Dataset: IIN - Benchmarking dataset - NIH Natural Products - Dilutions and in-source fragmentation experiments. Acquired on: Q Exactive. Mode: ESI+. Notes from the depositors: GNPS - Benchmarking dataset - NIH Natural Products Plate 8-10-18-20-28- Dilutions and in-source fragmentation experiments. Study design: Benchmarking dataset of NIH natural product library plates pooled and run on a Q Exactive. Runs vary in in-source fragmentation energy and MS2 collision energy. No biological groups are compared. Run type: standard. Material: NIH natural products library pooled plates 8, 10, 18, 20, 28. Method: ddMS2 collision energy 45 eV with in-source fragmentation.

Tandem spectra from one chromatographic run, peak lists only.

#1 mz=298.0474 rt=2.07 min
298.0473=999 | 162.0312=916 | 281.0443=320 | 202.1669=29 | 161.0237=28 | 174.9996=24

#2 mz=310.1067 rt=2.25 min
310.1079=999 | 282.1133=220 | 279.0972=108 | 188.0707=73 | 295.0887=72 | 254.1157=41 | 86.0312=34 | 269.1573=31 | 246.9180=26

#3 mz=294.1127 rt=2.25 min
294.1133=999 | 279.0653=122 | 218.0809=55 | 278.1178=42 | 217.1506=36 | 276.7551=30 | 266.1172=29 | 81.9758=25

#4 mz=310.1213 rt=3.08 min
310.1197=999 | 295.0969=660 | 267.1024=106 | 279.1014=78 | 263.0708=58 | 235.0760=56 | 282.1133=31 | 280.0732=30 | 207.0804=30 | 252.0793=21

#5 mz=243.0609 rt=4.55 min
145.0236=999 | 143.0077=198 | 243.0607=104 | 105.0940=22

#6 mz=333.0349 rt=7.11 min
319.0188=999 | 62.9821=515 | 333.0334=301 | 301.0062=90 | 140.8741=65 | 111.0721=60 | 50.9735=56 | 55.9212=48 | 67.8892=47

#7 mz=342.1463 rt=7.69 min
342.1456=999 | 327.1228=893 | 299.1274=426 | 284.1044=424 | 312.0986=126 | 296.1036=114 | 268.1087=91 | 267.1008=60 | 327.0843=53 | 299.1588=43

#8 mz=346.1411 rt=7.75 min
346.1412=999 | 331.1177=612 | 315.1229=491 | 300.0992=245 | 316.0940=176 | 272.1043=108 | 288.0989=79 | 285.0760=76 | 271.0964=54 | 301.0712=51

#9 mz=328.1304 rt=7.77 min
313.1072=999 | 328.1303=791 | 285.1104=358 | 270.0888=220 | 298.0837=77 | 118.8514=56 | 91.8671=56 | 87.1039=49

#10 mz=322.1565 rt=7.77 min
322.1556=999 | 307.1327=673 | 307.0963=153 | 276.1144=92 | 149.1406=54

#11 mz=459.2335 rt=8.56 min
261.1073=999 | 459.2322=241 | 243.0967=218

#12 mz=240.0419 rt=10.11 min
212.0468=999 | 240.0415=878 | 184.0518=416 | 156.0570=92 | 211.0389=89 | 128.0622=82 | 155.0491=77 | 160.0513=31
